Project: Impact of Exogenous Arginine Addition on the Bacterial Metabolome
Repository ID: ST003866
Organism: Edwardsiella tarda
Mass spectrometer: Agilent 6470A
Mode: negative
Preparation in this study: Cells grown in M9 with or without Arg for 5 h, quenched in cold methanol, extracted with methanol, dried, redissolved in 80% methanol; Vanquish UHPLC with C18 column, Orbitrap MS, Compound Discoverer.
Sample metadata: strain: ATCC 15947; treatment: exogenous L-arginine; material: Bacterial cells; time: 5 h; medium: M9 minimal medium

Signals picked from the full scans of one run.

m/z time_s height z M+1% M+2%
238.931 352 5.4e5 - - -
193.008 352 1.4e6 - - -
137.034 352 1.1e6 - - -
292.011 352 1.0e6 - - -
179.012 352 9.9e5 - - -
235.019 352 9.3e5 - - -
159.102 352 8.7e5 - - -
286.976 352 8.3e5 - - -
237.113 352 6.8e5 - - -
377.047 353 2.8e6 - - -
223.019 353 2.6e6 - - -
669.348 353 2.0e6 - - -
225.061 353 1.9e6 - - -
395.034 353 1.6e6 - - -
271.067 353 1.4e6 - - -
653.425 353 1.0e6 - - -
168.029 353 9.2e5 - - -
383.034 353 8.3e5 - - -
279.025 353 8.0e5 - - -
422.991 353 7.6e5 - - -
185.081 353 7.2e5 - - -
338.874 353 6.8e5 - - -
161.002 353 6.5e5 - - -
345.054 354 2.8e6 - - -
332.020 354 1.9e6 - - -
155.070 354 1.7e6 - - -
419.166 354 1.6e6 - - -
318.040 354 1.6e6 - - -
271.050 354 1.4e6 - - -
413.042 354 1.2e6 - - -
454.221 354 1.2e6 - - -
108.020 354 1.1e6 - - -
380.157 354 1.1e6 - - -
166.014 354 8.8e5 - - -
317.042 354 7.6e5 - - -
294.138 354 6.3e5 - - -
381.018 354 3.2e6 - - -
196.983 354 2.1e6 - - -
201.112 354 2.1e6 - - -
243.005 354 1.6e6 - - -
185.002 354 1.5e6 - - -
237.035 354 1.4e6 - - -
267.038 354 1.0e6 - - -
169.086 354 9.4e5 - - -
162.981 354 7.7e5 - - -
201.013 354 7.1e5 - - -
393.037 354 6.2e5 - - -
367.002 355 3.7e6 - - -
214.993 355 3.3e6 - - -
231.004 355 3.2e6 - - -
220.984 355 3.2e6 - - -
234.999 355 2.7e6 - - -
198.998 355 2.3e6 - - -
197.002 355 2.3e6 - - -
152.996 355 2.2e6 - - -
315.027 355 2.1e6 - - -
319.038 355 2.0e6 - - -
303.027 355 1.7e6 - - -
166.992 355 1.7e6 - - -
335.033 355 1.7e6 - - -
429.234 355 1.4e6 - - -
227.012 355 1.2e6 - - -
327.025 355 1.2e6 - - -
173.024 355 1.2e6 - - -
132.989 355 1.1e6 - - -
211.018 355 9.0e5 - - -
151.000 355 8.7e5 - - -
140.995 355 8.1e5 - - -
336.992 355 4.0e6 - - -
321.017 355 3.8e6 - - -
271.001 355 3.5e6 - - -
245.002 355 3.5e6 - - -
248.979 355 3.3e6 - - -
232.984 355 2.5e6 - - -
348.051 355 2.2e6 - - -
352.986 355 1.9e6 - - -
164.996 355 1.8e6 - - -
193.084 355 1.8e6 - - -
260.980 355 1.8e6 - - -
307.077 355 1.7e6 - - -
428.205 355 1.5e6 - - -
411.189 355 1.4e6 - - -
427.040 355 1.4e6 - - -
173.002 355 1.3e6 - - -
217.107 355 1.2e6 - - -
259.019 355 9.4e5 - - -
132.941 355 8.2e5 - - -
368.981 355 7.8e5 - - -
357.037 355 6.7e5 - - -
409.049 355 6.6e5 - - -
415.041 355 6.6e5 - - -
208.095 356 3.8e6 - - -
189.016 356 3.5e6 - - -
671.399 356 3.2e6 1 29 -
219.004 356 2.2e6 - - -
285.016 356 2.0e6 - - -
339.103 356 1.7e6 - - -
225.113 356 1.1e6 - - -
213.014 356 9.9e5 - - -
322.977 356 8.3e5 - - -
181.007 356 8.0e5 - - -
693.381 356 7.5e5 - - -
329.042 356 6.5e5 - - -
365.023 356 2.9e6 - - -
288.991 356 2.7e6 - - -
246.038 356 2.3e6 - - -
345.060 356 1.6e6 - - -
379.039 356 1.4e6 - - -
256.059 356 1.3e6 - - -
280.041 356 1.1e6 - - -
237.015 356 1.0e6 - - -
267.026 356 8.8e5 - - -
314.026 356 8.7e5 - - -
217.042 356 8.1e5 - - -
212.053 357 3.5e6 - - -
137.060 357 2.9e6 - - -
189.112 357 2.5e6 - - -
331.036 357 2.1e6 - - -
322.088 357 2.1e6 - - -
562.288 357 1.6e6 - - -
347.032 357 1.4e6 - - -
227.074 357 1.3e6 - - -
310.001 357 7.8e5 - - -
282.132 358 2.2e6 - - -
236.126 358 1.2e6 - - -
173.117 358 1.1e6 - - -
224.995 359 3.7e6 - - -
258.171 359 1.2e6 - - -
199.097 359 7.8e5 - - -
245.139 359 1.2e6 - - -
301.047 359 9.7e5 - - -
382.163 359 9.0e5 - - -
399.178 359 8.0e5 - - -
218.986 360 4.0e6 - - -
150.001 360 2.0e6 - - -
521.263 360 1.8e6 - - -
247.020 360 1.5e6 - - -
604.245 360 1.1e6 - - -
227.128 361 7.5e5 - - -
272.997 361 3.6e6 - - -
281.947 361 3.5e6 - - -
177.055 361 2.7e6 - - -
625.357 361 2.5e6 - - -
208.983 361 2.4e6 - - -
340.986 361 2.0e6 - - -
267.967 361 1.2e6 - - -
181.086 361 1.2e6 - - -
303.983 361 9.0e5 - - -
195.007 361 7.7e5 - - -
529.013 361 6.4e5 - - -
348.992 362 3.9e6 - - -
530.279 362 2.7e6 - - -
501.018 362 1.3e6 - - -
483.027 362 1.1e6 - - -
459.047 362 1.1e6 - - -
284.973 362 1.0e6 - - -
465.037 362 1.0e6 - - -
533.026 362 8.1e5 - - -
185.081 362 7.8e5 - - -
242.986 362 3.9e6 - - -
212.997 362 2.6e6 - - -
351.044 362 1.6e6 - - -
269.139 362 1.1e6 - - -
159.102 362 1.1e6 - - -
259.155 362 1.1e6 - - -
173.925 362 1.1e6 - - -
182.118 362 1.0e6 - - -
449.277 362 1.0e6 - - -
515.034 362 8.3e5 - - -
234.983 362 6.7e5 - - -
353.023 363 2.9e6 - - -
145.086 363 2.4e6 - - -
146.986 363 2.0e6 - - -
344.980 363 1.2e6 - - -
226.144 363 1.0e6 - - -
399.008 364 3.6e6 - - -
260.996 364 2.6e6 - - -
445.031 364 2.0e6 - - -
286.976 364 1.7e6 - - -
275.013 364 1.2e6 - - -
211.097 364 9.8e5 - - -
260.916 364 8.1e5 - - -
497.044 364 7.1e5 - - -
413.024 364 2.5e6 - - -
369.239 364 1.3e6 - - -
365.888 364 8.9e5 - - -
359.032 364 8.7e5 - - -
326.903 364 6.3e5 - - -
152.034 365 3.0e6 - - -
298.994 365 2.7e6 - - -
216.988 365 2.6e6 - - -
397.030 365 2.2e6 - - -
537.038 365 6.4e5 - - -
252.990 365 3.2e6 - - -
369.035 365 3.2e6 - - -
222.999 365 3.1e6 - - -
206.988 365 3.1e6 - - -
291.082 365 1.5e6 - - -
164.926 365 8.3e5 - - -
275.054 366 2.5e6 - - -
269.021 366 1.3e6 - - -
291.026 366 7.4e5 - - -
239.903 366 7.4e5 - - -
261.015 367 1.6e6 - - -
265.108 367 1.1e6 - - -
248.995 367 3.7e6 - - -
254.986 367 3.3e6 - - -
303.007 367 3.2e6 - - -
311.012 367 2.5e6 - - -
347.013 367 2.2e6 - - -
293.003 367 2.0e6 - - -
263.012 367 1.9e6 - - -
251.011 367 1.6e6 - - -
249.015 367 1.5e6 - - -
322.977 367 1.3e6 - - -
293.022 367 1.1e6 - - -
304.083 367 7.5e5 - - -
112.962 367 7.5e5 - - -
371.014 368 4.0e6 - - -
299.026 368 3.1e6 - - -
238.994 368 2.7e6 - - -
385.030 368 2.1e6 - - -
207.967 368 1.4e6 - - -
367.039 368 1.1e6 - - -
342.007 368 9.4e5 - - -
245.020 368 8.6e5 - - -
301.029 368 7.4e5 - - -
551.016 368 7.1e5 - - -
262.994 368 4.0e6 - - -
287.012 368 2.8e6 - - -
277.010 368 1.8e6 - - -
297.016 368 1.6e6 - - -
292.007 368 1.4e6 - - -
163.039 369 2.9e6 - - -
331.001 369 2.8e6 - - -
250.142 369 2.7e6 - - -
401.041 369 2.0e6 - - -
354.983 369 2.0e6 - - -
317.022 369 1.7e6 - - -
159.102 369 1.6e6 - - -
338.012 369 1.6e6 - - -
364.135 369 1.5e6 - - -
433.030 369 1.2e6 - - -
214.087 369 1.0e6 - - -
211.133 369 1.0e6 - - -
411.046 369 1.0e6 - - -
650.259 369 8.4e5 - - -
231.027 369 7.7e5 - - -
324.992 370 3.9e6 - - -
582.272 370 3.9e6 1 31 -
512.268 370 3.7e6 1 32 -
419.032 370 3.5e6 - - -
240.990 370 3.2e6 - - -
339.181 370 1.8e6 - - -
306.982 370 1.5e6 - - -
284.981 370 1.5e6 - - -
282.132 370 8.7e5 - - -
269.002 370 3.3e6 - - -
363.007 370 2.8e6 - - -
384.993 370 2.6e6 - - -
187.133 370 1.2e6 - - -
926.456 370 9.1e5 - - -
491.053 370 7.1e5 - - -
371.033 370 6.6e5 - - -
329.003 371 3.7e6 - - -
248.129 371 3.2e6 - - -
416.999 371 2.7e6 - - -
267.006 371 2.7e6 - - -
216.102 371 2.5e6 - - -
378.983 371 8.2e5 - - -
415.021 371 3.7e6 - - -
431.015 371 3.2e6 - - -
270.171 371 1.5e6 - - -
375.026 371 1.4e6 - - -
213.113 371 8.4e5 - - -
335.013 372 3.0e6 - - -
295.000 372 2.9e6 - - -
365.004 372 2.8e6 - - -
255.006 372 2.2e6 - - -
429.036 372 2.0e6 - - -
377.023 372 1.7e6 - - -
477.037 372 1.6e6 - - -
417.036 372 1.6e6 - - -
527.034 372 1.3e6 - - -
509.044 372 1.1e6 - - -
193.951 372 9.7e5 - - -
325.029 372 9.7e5 - - -
356.980 372 8.5e5 - - -
463.022 373 2.6e6 - - -
367.019 373 2.5e6 - - -
246.981 373 2.4e6 - - -
184.915 373 2.2e6 - - -
343.019 373 2.1e6 - - -
197.020 373 1.2e6 - - -
310.977 373 9.2e5 - - -
365.888 373 8.9e5 - - -
289.027 373 7.6e5 - - -
113.007 373 7.5e5 - - -
449.005 373 2.7e6 - - -
199.097 373 2.1e6 - - -
267.085 373 1.0e6 - - -
519.009 373 9.2e5 - - -
374.013 373 8.8e5 - - -
338.874 373 8.2e5 - - -
357.922 373 7.3e5 - - -
331.038 373 6.5e5 - - -
283.001 374 3.7e6 - - -
361.010 374 3.4e6 - - -
435.027 374 2.6e6 - - -
313.010 374 2.3e6 - - -
379.020 374 2.2e6 - - -
209.094 374 1.9e6 - - -
309.016 374 1.6e6 - - -
330.982 374 1.3e6 - - -
509.005 374 1.2e6 - - -
173.117 374 1.2e6 - - -
273.171 374 1.2e6 - - -
301.028 374 8.4e5 - - -
394.977 374 8.2e5 - - -
406.020 374 8.6e5 - - -
290.987 375 2.1e6 - - -
281.002 376 3.6e6 - - -
278.987 376 2.8e6 - - -
327.006 376 2.5e6 - - -
229.009 376 2.3e6 - - -
292.985 376 2.3e6 - - -
350.012 376 1.9e6 - - -
304.007 376 1.4e6 - - -
349.029 376 1.4e6 - - -
279.066 376 1.2e6 - - -
328.903 376 1.0e6 - - -
434.014 376 8.5e5 - - -
447.027 376 3.4e6 - - -
418.995 376 3.4e6 - - -
353.004 376 3.3e6 - - -
385.010 376 3.3e6 - - -
344.997 376 3.0e6 - - -
316.986 376 2.9e6 - - -
315.007 376 2.7e6 - - -
343.000 376 2.7e6 - - -
266.986 376 2.6e6 - - -
359.014 376 2.1e6 - - -
495.028 376 1.9e6 - - -
258.981 376 1.9e6 - - -
433.047 376 1.8e6 - - -
513.018 376 1.7e6 - - -
398.989 376 1.7e6 - - -
336.033 376 1.4e6 - - -
461.043 376 1.4e6 - - -
507.028 376 1.3e6 - - -
381.035 376 1.3e6 - - -
402.983 376 1.3e6 - - -
260.979 376 1.2e6 - - -
339.024 376 1.1e6 - - -
252.073 376 1.1e6 - - -
421.942 376 9.8e5 - - -
383.050 376 9.2e5 - - -
128.996 376 7.8e5 - - -
284.998 377 3.7e6 - - -
312.973 377 2.9e6 - - -
395.013 377 2.6e6 - - -
393.017 377 2.3e6 - - -
409.030 377 1.5e6 - - -
410.989 377 1.3e6 - - -
478.996 377 1.2e6 - - -
361.029 377 1.1e6 - - -
439.039 377 1.0e6 - - -
413.042 377 1.0e6 - - -
541.050 377 8.2e5 - - -
465.017 377 3.7e6 - - -
421.011 377 3.6e6 - - -
483.008 377 3.2e6 - - -
403.020 377 3.0e6 - - -
355.000 377 2.9e6 - - -
332.998 377 2.9e6 - - -
413.004 377 2.9e6 - - -
451.039 377 2.7e6 - - -
319.018 377 2.1e6 - - -
270.981 377 2.0e6 - - -
399.026 377 2.0e6 - - -
392.998 377 1.9e6 - - -
431.032 377 1.8e6 - - -
305.098 377 1.7e6 - - -
369.017 377 1.6e6 - - -
408.140 377 1.2e6 - - -
489.037 377 1.0e6 - - -
391.039 377 8.9e5 - - -
555.029 377 8.3e5 - - -
112.962 377 7.9e5 - - -
475.040 377 7.5e5 - - -
386.989 378 2.7e6 - - -
479.033 378 2.1e6 - - -
307.018 378 1.9e6 - - -
493.011 378 1.8e6 - - -
491.015 378 1.4e6 - - -
545.025 378 1.3e6 - - -
473.043 378 1.0e6 - - -
559.041 378 9.4e5 - - -
539.015 378 9.0e5 - - -
451.002 379 3.7e6 - - -
